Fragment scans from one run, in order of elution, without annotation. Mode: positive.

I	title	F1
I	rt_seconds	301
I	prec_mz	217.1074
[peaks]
- 217.1053;999
- 98.9775;143
- 200.1501;141
- 158.0144;97
- 115.9604;95
- 200.0962;63
- 74.9308;38
- 88.1134;31
- 155.0736;14
- 105.0693;11

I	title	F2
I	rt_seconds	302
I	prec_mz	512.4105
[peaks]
- 512.4136;999
- 327.1998;360
- 495.3843;104
- 177.1119;83
- 407.3492;81
- 133.0850;76
- 435.3469;62
- 417.3333;54
- 391.3610;52
- 375.3242;52
- 495.3644;48
- 421.3619;42
- 125.0565;37
- 323.3266;32

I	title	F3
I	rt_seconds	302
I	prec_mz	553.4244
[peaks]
- 553.4327;999
- 59.0676;834
- 452.2269;602
- 444.0031;397
- 163.1252;121

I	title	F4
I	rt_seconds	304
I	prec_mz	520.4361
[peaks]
- 520.4357;999
- 88.1130;755
- 88.0774;48
- 503.3205;32
- 433.1471;27
- 184.0699;25
- 430.3756;22
- 102.1252;21
- 503.2998;21
- 307.1027;18
- 102.1369;16

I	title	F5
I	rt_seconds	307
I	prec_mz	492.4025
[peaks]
- 492.3989;999
- 102.1287;710
- 475.2971;330
- 363.1723;275
- 419.2339;253
- 307.1056;82
- 251.0441;75
- 59.0622;59
- 101.1099;52
- 100.1117;36
- 405.2523;32
- 60.0835;25
- 88.1141;17
- 433.2729;17

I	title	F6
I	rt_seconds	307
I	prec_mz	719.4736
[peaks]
- 702.4411;999
- 219.1737;980
- 719.4734;542
- 184.0706;466
- 616.4048;196
- 496.2787;155
- 617.1962;83
- 646.3830;71
- 617.1562;55
- 465.3399;54
- 186.0805;45
- 185.0790;45
- 618.1742;41

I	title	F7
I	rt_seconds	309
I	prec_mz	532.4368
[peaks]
- 532.4352;999
- 100.1138;314
- 515.3439;159
- 121.0693;66
- 473.2433;58
- 277.2206;44
- 431.3257;41
- 83.0870;36
- 88.1143;25
- 143.0168;16
- 88.1086;12

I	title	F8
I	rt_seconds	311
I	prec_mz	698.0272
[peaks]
- 639.4548;999
- 638.4509;770
- 515.4622;577
- 514.4588;535
- 638.1563;144
- 698.0268;93
- 146.9806;38
- 594.1778;28

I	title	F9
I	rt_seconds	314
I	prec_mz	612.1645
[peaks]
- 281.0504;999
- 355.0716;899
- 612.1677;860
- 297.0829;567
- 595.1421;284
- 223.0626;273
- 267.0040;207
- 207.0318;205
- 299.0630;140
- 487.0581;73
- 373.0801;59
- 355.0990;47
- 595.1108;40
- 225.0430;33

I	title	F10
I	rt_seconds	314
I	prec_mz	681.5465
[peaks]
- 681.5500;999
- 622.4741;256
- 498.4831;124
- 664.4409;36
- 468.4726;25
- 474.4645;20
- 621.3160;17
- 492.4741;12
- 552.3091;9
- 509.1764;8
- 622.3225;8
- 59.0640;6
- 608.3940;6
- 184.0702;6

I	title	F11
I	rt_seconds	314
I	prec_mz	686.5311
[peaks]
- 675.5460;999
- 638.4500;380
- 184.0719;367
- 686.5248;309
- 514.4591;254
- 676.5389;135
- 645.2952;81
- 474.4696;39
- 515.4540;20

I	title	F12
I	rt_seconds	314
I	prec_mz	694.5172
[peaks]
- 694.5172;999
- 579.5327;528
- 492.4733;90
- 474.4662;88
- 664.9842;84
- 74.0985;42
- 621.3502;42
- 219.1740;38
- 610.3876;36
- 475.4610;27
- 654.4139;27
- 448.7797;25
- 252.2309;18
- 240.1226;17

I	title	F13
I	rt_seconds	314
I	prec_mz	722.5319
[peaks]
- 722.5258;999
- 184.0727;162
- 617.1671;41
- 102.1310;33
- 550.4898;28
- 622.3503;27
- 697.5425;23
- 623.3615;21
- 621.3203;20
- 623.3464;17
- 467.3611;16
- 101.1077;14
- 621.3554;12
- 537.4752;10

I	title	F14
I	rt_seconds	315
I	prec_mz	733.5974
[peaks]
- 675.5415;999
- 184.0731;244
- 616.1879;28
- 465.3430;23
- 674.4302;22
- 614.1882;20

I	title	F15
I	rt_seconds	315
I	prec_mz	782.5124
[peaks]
- 782.5020;999
- 697.5224;830
- 638.4540;305
- 514.4631;119
- 184.0739;114
- 617.4090;71
- 599.4951;59
- 723.4882;45
- 616.4064;31
- 207.9973;27
- 219.1707;26
- 544.3226;24
- 720.5196;23
- 700.5341;21

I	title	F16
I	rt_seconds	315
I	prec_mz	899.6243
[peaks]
- 899.6343;999
- 697.5203;137
- 839.4753;96
- 795.5034;93
- 100.1128;56
- 697.4908;48
- 639.4549;32
- 638.4345;32
- 698.5351;25
- 339.2808;17
- 304.0175;16
- 104.1082;10

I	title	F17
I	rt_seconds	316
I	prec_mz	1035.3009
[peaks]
- 697.5297;999
- 698.5320;555
- 1035.2861;478
- 698.4959;176
- 697.5001;170
- 638.4360;141
- 638.4577;84

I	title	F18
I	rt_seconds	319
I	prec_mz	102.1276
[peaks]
- 102.1294;999
- 60.0479;582
- 60.0844;210
- 58.0681;102
- 74.0988;71
- 72.0826;29

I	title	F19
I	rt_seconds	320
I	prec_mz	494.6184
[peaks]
- 368.3501;999
- 459.4156;248
- 369.8002;222
- 477.3068;190
- 111.1526;122
- 101.1228;116
- 143.1513;104
- 74.0985;100
- 102.1268;58
- 372.0414;56
- 101.1151;29
- 100.1149;29
- 88.1180;27

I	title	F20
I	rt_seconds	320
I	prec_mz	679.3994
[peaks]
- 184.0730;999
- 185.0757;186
- 619.1795;100
- 621.3417;97
- 59.0629;87
- 124.9995;23

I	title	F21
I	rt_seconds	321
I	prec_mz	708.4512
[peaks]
- 708.4424;999
- 649.4946;126
- 621.3483;115
- 88.1134;112
- 525.5042;58
- 495.4912;22
- 593.5038;19
- 524.5049;15
- 701.5558;15
- 691.3478;12
- 691.5024;6
- 367.1830;6
- 648.4896;6
- 259.2073;5

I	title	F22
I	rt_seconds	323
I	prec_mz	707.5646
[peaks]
- 707.5638;999
- 648.4929;216
- 524.5010;107
- 494.4911;16
- 518.4948;9
- 184.0731;8
- 500.4859;7
- 677.9794;6

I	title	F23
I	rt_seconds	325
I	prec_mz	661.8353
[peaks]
- 661.8405;999
- 656.1591;206
- 656.4941;203
- 233.1736;176
- 173.1532;153
- 59.0523;82
- 407.2995;74
- 175.1294;63
- 231.1886;62
- 117.0912;57
- 298.7410;53
- 424.3255;50
- 520.4902;46
- 159.1400;46

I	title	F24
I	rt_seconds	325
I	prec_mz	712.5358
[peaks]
- 184.0720;999
- 701.5578;761
- 571.4724;545
- 540.4756;409
- 664.4693;399
- 701.5014;324
- 700.4854;316
- 641.4203;156
- 702.5623;137
- 664.4444;106
- 541.4662;101
- 653.4254;93
- 701.4747;89
- 266.1642;82

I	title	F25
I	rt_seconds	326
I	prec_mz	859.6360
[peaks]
- 413.2658;999
- 859.6394;457
- 469.3653;155
- 799.5306;24

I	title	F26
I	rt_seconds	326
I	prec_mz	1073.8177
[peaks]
- 723.5438;999
- 1073.8101;629
- 724.5355;253
- 1013.6013;204
- 664.4660;151
- 584.2759;150
- 664.4516;115
- 724.5577;72
- 700.5196;71
- 627.4662;53
- 1014.4338;51
- 1012.4433;51
- 453.3830;34
- 627.3382;29

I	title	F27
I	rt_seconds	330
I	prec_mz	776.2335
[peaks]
- 776.2311;999
- 371.0995;395
- 355.0696;361
- 445.1195;206
- 429.0893;192
- 341.0185;172
- 617.1803;168
- 741.1871;152
- 503.1081;145
- 281.0523;143
- 184.0726;117
- 519.1368;71
- 266.9996;65
- 616.1745;55

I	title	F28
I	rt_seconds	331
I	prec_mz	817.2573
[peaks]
- 817.2576;999
- 219.1745;266
- 800.5349;173
- 800.4892;148
- 744.4580;144
- 390.3047;139
- 179.1057;128
- 363.2885;108
- 628.5345;88
- 782.5484;88
- 59.0622;83
- 470.2496;79
- 184.0715;71
- 220.1757;65

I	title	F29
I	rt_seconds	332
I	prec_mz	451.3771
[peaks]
- 451.3788;999
- 409.3347;314
- 391.3193;211
- 373.3105;164
- 177.0916;152
- 165.0901;109
- 293.2170;107
- 151.0770;93
- 279.2003;65
- 265.1754;65
- 191.1080;58
- 409.3199;57
- 257.1895;55
- 307.2289;51

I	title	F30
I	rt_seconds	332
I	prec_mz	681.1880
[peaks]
- 681.1864;999
- 298.7423;89
- 173.1511;87
- 621.3245;85
- 184.0810;85
- 233.1789;76
- 59.0528;65
- 675.5022;59
- 664.4612;59
- 405.3240;57
- 622.4805;57
- 552.3352;54
- 231.1893;52
- 117.0905;45

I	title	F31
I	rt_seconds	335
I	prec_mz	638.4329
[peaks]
- 638.4320;999
- 621.3110;360
- 88.1136;230
- 509.1846;74
- 565.2527;53
- 335.1781;21
- 271.2045;17
- 453.1306;13
- 397.0612;12
- 279.1147;11
- 223.0509;11
- 495.2668;11

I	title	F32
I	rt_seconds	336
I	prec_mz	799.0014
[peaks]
- 184.0738;999
- 614.5202;541
- 613.5095;458
- 391.2770;404
- 798.9911;385
- 503.2888;275
- 614.4890;270
- 460.2513;234
- 712.5378;218
- 616.5172;203
- 219.1707;202
- 392.2905;162
- 149.0210;133
- 613.5198;68

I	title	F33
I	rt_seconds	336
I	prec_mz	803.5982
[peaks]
- 219.1742;999
- 220.1777;852
- 786.5311;399
- 221.1807;274
- 730.4673;61
- 203.1430;26

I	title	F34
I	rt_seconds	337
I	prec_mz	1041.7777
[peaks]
- 1041.7812;999
- 1024.6775;437
- 1006.6642;271
- 520.5089;175
- 538.5176;58
- 844.6114;53
- 862.6208;44
- 173.1531;19
- 502.4953;19
- 682.5578;18
- 264.2685;17
- 231.1936;10

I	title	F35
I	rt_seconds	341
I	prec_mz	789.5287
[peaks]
- 789.5349;999
- 731.5400;889
- 184.0743;148
- 752.5160;133
- 776.5135;133
- 604.5327;101
- 730.5508;90
- 727.5079;69
- 648.5065;55
- 753.5049;36
- 185.0772;31
- 702.5917;31
- 753.5305;29
- 741.5609;28

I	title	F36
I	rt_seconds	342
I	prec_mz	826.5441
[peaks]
- 826.5369;999
- 767.4603;155
- 643.4721;150
- 808.5873;47
- 741.5558;23
- 184.0733;22
- 621.4861;14
- 682.4766;10
- 766.5239;5

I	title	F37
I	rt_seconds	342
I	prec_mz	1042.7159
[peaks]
- 1025.6774;999
- 1007.6672;478
- 521.5115;265
- 520.5121;96
- 539.5200;75
- 863.6022;60
- 556.5365;59
- 538.5215;46
- 683.5548;45
- 754.5292;44
- 863.6378;42
- 845.6007;37
- 616.1583;37
- 635.3751;36

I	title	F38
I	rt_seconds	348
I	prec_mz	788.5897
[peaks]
- 730.5366;999
- 603.5338;872
- 184.0731;192
- 647.5024;84

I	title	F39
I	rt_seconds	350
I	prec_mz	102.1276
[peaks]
- 102.1293;999
- 60.0481;562
- 60.0845;206
- 58.0691;100
- 74.0993;80
- 72.0831;27

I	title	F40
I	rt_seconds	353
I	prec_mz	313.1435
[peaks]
- 91.0563;999
- 149.0235;926
- 313.1468;432
- 205.0842;311
- 170.0882;82
- 121.0289;75
- 253.1530;50
- 278.2262;35

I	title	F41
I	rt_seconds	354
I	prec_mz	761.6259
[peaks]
- 703.5745;999
- 184.0738;260
- 761.6266;185

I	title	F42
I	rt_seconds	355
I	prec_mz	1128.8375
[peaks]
- 1128.8470;999
- 725.5543;285
- 703.5817;68
- 726.5540;61
- 704.5778;39
- 828.5338;38
- 666.4683;29
- 828.5678;28
- 703.5504;28
- 667.4825;27
- 726.5834;21
- 829.5453;17
- 830.5477;17
- 666.5238;15

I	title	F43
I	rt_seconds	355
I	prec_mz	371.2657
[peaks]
- 371.2637;999
- 162.9462;171
- 362.2603;170
- 264.2680;150
- 59.0640;113
- 222.0157;53
- 129.0535;49
- 118.9199;47
- 240.0163;44
- 88.1159;33
- 111.0425;30
- 104.1045;29
- 354.2173;27
- 310.3090;25

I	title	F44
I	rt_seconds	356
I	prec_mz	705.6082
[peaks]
- 184.0729;999
- 185.0759;458
- 186.0775;208
- 687.5692;65
- 124.9998;35
- 703.3259;23

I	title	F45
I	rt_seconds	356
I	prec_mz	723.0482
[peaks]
- 723.0497;999
- 502.5008;65
- 521.5142;64
- 520.5087;63
- 693.5198;44
- 503.5100;36
- 463.3014;23
- 280.2648;22
- 664.4448;21
- 693.4973;20
- 694.0012;15
- 631.5308;15
- 462.7946;14
- 682.4309;13

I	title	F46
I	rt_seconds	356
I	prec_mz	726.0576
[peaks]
- 667.4868;999
- 666.4830;589
- 543.4933;545
- 542.4916;471
- 146.9808;30
- 503.5045;23
- 726.0572;22

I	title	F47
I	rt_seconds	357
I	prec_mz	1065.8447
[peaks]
- 703.5734;999
- 725.5583;562
- 1065.8419;364
- 184.0744;145
- 666.4821;119
- 704.5754;91
- 726.5518;67
- 542.4846;28

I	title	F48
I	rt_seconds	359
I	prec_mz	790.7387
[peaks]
- 369.3522;999
- 404.3891;371
- 703.5712;346
- 605.5413;176
- 184.0735;150
- 731.4610;52
- 649.5074;48
- 607.4686;45
- 604.5365;35
- 790.7421;33
- 386.3787;25
- 603.5334;23

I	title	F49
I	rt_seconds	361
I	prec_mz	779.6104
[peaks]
- 184.0734;999
- 720.4625;856
- 596.4727;555
- 574.4895;121
- 595.4691;86
- 719.4617;70
- 146.9820;67

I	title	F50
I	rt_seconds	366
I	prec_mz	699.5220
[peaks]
- 682.4756;999
- 119.0855;144
- 120.0892;38
- 548.4026;33

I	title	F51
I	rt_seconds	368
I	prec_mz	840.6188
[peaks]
- 782.5681;999
- 840.6185;246
- 184.0730;102
- 655.5578;70

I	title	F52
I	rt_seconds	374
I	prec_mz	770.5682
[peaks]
- 770.5679;999
- 581.5410;412
- 184.0738;184
- 580.5375;79
- 579.5339;63
- 753.5519;44

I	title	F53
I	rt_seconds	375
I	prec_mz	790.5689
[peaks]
- 732.5529;999
- 790.5742;808
- 184.0738;229
- 649.5186;114
- 605.5480;75

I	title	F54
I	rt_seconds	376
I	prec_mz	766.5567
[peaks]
- 625.5092;999
- 581.5392;136
- 624.5044;118
- 184.0729;110
- 732.5538;91
- 623.4962;88
- 733.5552;65
- 580.5364;32
- 579.5298;21

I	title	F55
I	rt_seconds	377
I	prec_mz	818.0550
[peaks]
- 184.0715;999
- 818.0516;637
- 807.5852;612
- 782.5762;582
- 805.5509;548
- 806.5707;527
- 759.5798;491
- 717.5845;429
- 632.5530;336
- 807.5590;295
- 783.5753;270
- 621.4750;222
- 804.5372;190
- 754.5488;184

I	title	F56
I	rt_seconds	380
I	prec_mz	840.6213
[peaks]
- 655.5645;999
- 782.5681;884
- 184.0732;106

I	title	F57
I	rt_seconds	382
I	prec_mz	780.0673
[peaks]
- 759.5699;999
- 758.5678;657
- 721.4752;554
- 760.5745;514
- 184.0729;452
- 597.4835;391
- 575.4996;94
- 185.0760;61
- 146.9816;41
- 761.5744;36

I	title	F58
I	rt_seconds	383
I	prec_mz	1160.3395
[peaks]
- 780.5471;999
- 758.5695;538
- 804.5510;470
- 1160.3296;466
- 782.5660;288
- 781.5527;212
- 759.5751;89
- 184.0734;81
- 721.4658;69
- 805.5567;65
- 597.4827;48
- 745.4824;36
- 621.4802;31
- 783.5898;23

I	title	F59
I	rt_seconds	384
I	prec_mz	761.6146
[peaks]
- 184.0729;999
- 185.0761;511
- 186.0775;400
- 187.0800;57
- 759.1437;46
- 124.9997;28

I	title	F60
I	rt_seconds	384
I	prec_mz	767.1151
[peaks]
- 758.5676;999
- 759.5715;200
- 184.0728;184
- 626.5212;49

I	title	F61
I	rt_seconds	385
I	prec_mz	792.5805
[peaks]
- 792.5846;999
- 758.5669;465
- 759.5714;400
- 184.0729;346
- 607.5557;176
- 651.5279;67
- 606.5530;33
- 760.5713;30
- 605.5471;21
- 783.5655;19
- 185.0760;16
- 784.5745;16
- 785.5789;12

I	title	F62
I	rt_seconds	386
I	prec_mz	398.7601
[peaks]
- 319.1934;999
- 398.7640;305
- 295.1945;110
- 124.9959;39
- 163.0124;37

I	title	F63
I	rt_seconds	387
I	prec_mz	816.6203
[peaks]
- 758.5682;999
- 184.0728;153
- 631.5622;151
- 675.5295;32
- 808.5815;23

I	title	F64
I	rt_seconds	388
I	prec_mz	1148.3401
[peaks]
- 780.5481;999
- 758.5634;920
- 1148.3390;352
- 781.5505;89
- 184.0733;72
- 759.5742;67
- 721.4764;58
- 597.4854;53
- 720.5528;24
- 575.4998;21

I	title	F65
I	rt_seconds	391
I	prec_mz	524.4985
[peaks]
- 506.4928;999
- 250.2535;537
- 524.5036;206
- 236.2369;174
- 268.2621;72
- 488.4852;69
- 238.2539;54
- 264.2713;53
- 476.4825;34
- 254.2473;29
- 506.4180;20

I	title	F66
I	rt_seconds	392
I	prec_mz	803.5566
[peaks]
- 803.5576;999
- 184.0740;125
- 784.5833;125
- 601.5192;70
- 504.3404;66
- 502.3326;65
- 782.5634;54
- 758.5718;54
- 759.5723;40
- 744.5295;40
- 763.4597;21
- 716.5551;19
- 662.4570;19
- 785.6424;15

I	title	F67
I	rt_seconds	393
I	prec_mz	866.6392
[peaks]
- 808.5839;999
- 681.5803;127
- 184.0732;106

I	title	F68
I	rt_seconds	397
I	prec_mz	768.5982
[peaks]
- 627.5293;999
- 184.0737;708
- 185.0768;164
- 579.5331;109
- 626.5208;74
- 186.0785;56
- 625.5205;48
- 709.4808;26
- 753.5861;24

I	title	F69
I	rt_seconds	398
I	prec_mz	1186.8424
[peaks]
- 1186.8455;999
- 806.5630;452
- 784.5818;424
- 785.5842;226
- 808.5812;160
- 807.5769;154
- 830.5641;130
- 184.0737;100
- 780.5522;76
- 809.5897;69
- 758.5574;68
- 786.5854;57
- 758.5853;55
- 804.5554;48

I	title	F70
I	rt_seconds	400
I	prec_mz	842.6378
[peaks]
- 784.5834;999
- 842.6354;220
- 184.0734;110

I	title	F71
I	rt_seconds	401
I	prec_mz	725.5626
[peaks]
- 362.2781;999
- 361.2746;837
- 364.2618;631
- 584.5121;624
- 365.2653;496
- 485.2853;120
- 707.5195;89
- 484.2837;73
- 203.1807;53
- 279.2681;48
- 266.2849;46
- 583.5085;44
- 280.2726;39
- 267.2888;35

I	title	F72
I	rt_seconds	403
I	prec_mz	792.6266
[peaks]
- 184.0733;999
- 734.5677;659
- 651.5335;263
- 526.3297;34
- 790.0492;27
- 607.5580;27
- 125.0001;24

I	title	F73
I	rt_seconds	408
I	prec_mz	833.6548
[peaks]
- 833.6462;999
- 184.0732;236
- 734.5692;131
- 760.5819;102
- 774.5073;63
- 650.5191;57
- 466.2693;33
- 773.5193;10
- 815.6357;10
- 775.5911;8
- 735.5687;8
- 628.5402;8
- 649.5060;7
- 773.4932;6

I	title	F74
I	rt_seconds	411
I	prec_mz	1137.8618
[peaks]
- 760.5796;999
- 782.5751;648
- 756.5561;461
- 1137.8738;195
- 761.5913;188
- 783.5827;173
- 184.0703;152
- 794.6025;131
- 735.5775;110
- 734.5741;102
- 697.4582;85
- 733.6158;80
- 780.5602;79
- 757.6133;78

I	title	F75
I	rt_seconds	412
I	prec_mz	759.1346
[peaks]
- 184.0734;999
- 185.0766;119
- 757.5558;84
- 734.5717;70
- 756.5469;64
- 735.5714;59
- 124.9997;23

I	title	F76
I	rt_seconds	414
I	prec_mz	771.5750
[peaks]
- 184.0731;999
- 760.5838;772
- 185.0758;147
- 723.4932;109
- 761.5885;84
- 599.4988;60
- 577.5205;25

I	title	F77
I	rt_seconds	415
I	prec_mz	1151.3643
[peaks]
- 782.5657;999
- 760.5884;922
- 1151.3551;469
- 761.5879;146
- 783.5688;102
- 184.0739;86
- 723.4935;81
- 808.5739;59
- 599.4988;47
- 781.5488;40
- 780.5715;40
- 756.5522;37
- 786.5839;35
- 748.5798;31

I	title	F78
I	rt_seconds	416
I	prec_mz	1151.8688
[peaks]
- 760.5847;999
- 782.5647;922
- 1151.8672;638
- 761.5836;485
- 783.5703;454
- 184.0741;136
- 599.4947;93
- 786.5895;61
- 762.5867;42
- 734.5702;38
- 735.5673;33
- 748.5991;32
- 808.5732;27
- 185.0743;26

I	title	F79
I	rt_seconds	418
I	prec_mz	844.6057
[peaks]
- 786.5989;999
- 659.5960;235
- 184.0728;159
- 761.5874;26

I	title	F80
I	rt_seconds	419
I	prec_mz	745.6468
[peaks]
- 604.5370;999
- 184.0731;408
- 603.5322;81

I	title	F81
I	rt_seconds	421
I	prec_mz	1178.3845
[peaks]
- 786.6034;999
- 810.5990;595
- 760.5906;480
- 787.6002;389
- 808.5817;231
- 184.0731;161
- 761.5891;144
- 782.5497;136
- 749.5862;94
- 784.5998;75
- 811.5997;73
- 788.6131;52
- 809.5995;47
- 782.5829;46

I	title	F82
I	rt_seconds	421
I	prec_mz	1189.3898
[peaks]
- 786.5983;999
- 808.5770;416
- 810.5989;323
- 787.6092;272
- 771.6016;158
- 184.0717;156
- 832.5607;155
- 770.6161;154
- 772.5933;151
- 782.5661;150
- 832.5948;132
- 809.5831;104
- 810.6252;100
- 770.5825;96

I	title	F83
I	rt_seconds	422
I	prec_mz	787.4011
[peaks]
- 184.0729;999
- 185.0754;427
- 785.0837;132
- 125.0004;82
- 525.3745;37
- 86.0981;34
- 524.3707;30

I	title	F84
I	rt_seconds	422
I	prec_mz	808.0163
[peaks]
- 787.6034;999
- 786.5970;821
- 184.0731;478
- 788.6046;449
- 749.5079;353
- 625.5156;257
- 603.5305;59
- 185.0765;59
- 146.9821;25

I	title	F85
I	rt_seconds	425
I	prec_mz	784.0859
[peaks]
- 184.0728;999
- 760.5811;44
- 185.0728;42
- 642.5500;29
- 782.5793;28

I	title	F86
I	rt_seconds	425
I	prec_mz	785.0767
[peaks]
- 184.0729;999
- 782.5645;116
- 783.5554;100
- 761.5925;88
- 185.0761;76
- 760.5723;74
- 760.6039;43
- 124.9993;25
- 761.5606;25
- 625.5222;25
- 599.4985;25
- 723.4864;22

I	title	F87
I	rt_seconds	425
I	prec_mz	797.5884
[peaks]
- 786.5986;999
- 184.0730;641
- 749.5078;149
- 787.5991;130
- 625.5170;101
- 185.0757;60
- 788.5980;30
- 603.5323;23
- 656.5570;22

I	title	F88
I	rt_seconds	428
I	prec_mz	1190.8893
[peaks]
- 808.5795;999
- 786.5995;685
- 1190.8845;584
- 809.5804;440
- 787.5994;318
- 184.0727;84
- 749.5112;71
- 625.5132;45
- 750.5053;41
- 810.5999;32
- 774.5945;25

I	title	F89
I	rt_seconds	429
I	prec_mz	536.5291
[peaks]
- 536.5301;999
- 265.2715;302
- 264.2686;179
- 266.2753;165
- 518.5203;83
- 283.2843;35
- 282.2790;29
- 253.2709;29
- 506.5206;21
- 284.2897;20
- 252.2683;19
- 254.2751;11

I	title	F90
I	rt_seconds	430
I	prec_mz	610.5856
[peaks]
- 610.5842;999
- 575.4905;179
- 59.0634;108
- 593.5073;63
- 314.2769;37
- 337.2675;33
- 313.2676;31
- 338.2732;25
- 312.2645;21
- 336.2608;21
- 339.2863;20
- 315.2818;20
- 534.5264;19
- 335.2590;17

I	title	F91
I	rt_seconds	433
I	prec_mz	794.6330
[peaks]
- 653.5495;999
- 184.0733;264

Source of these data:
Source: Homo sapiens
Clinical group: Sudden Infant Death Syndrome
Material: postmortem serum
Method: positive mode
Data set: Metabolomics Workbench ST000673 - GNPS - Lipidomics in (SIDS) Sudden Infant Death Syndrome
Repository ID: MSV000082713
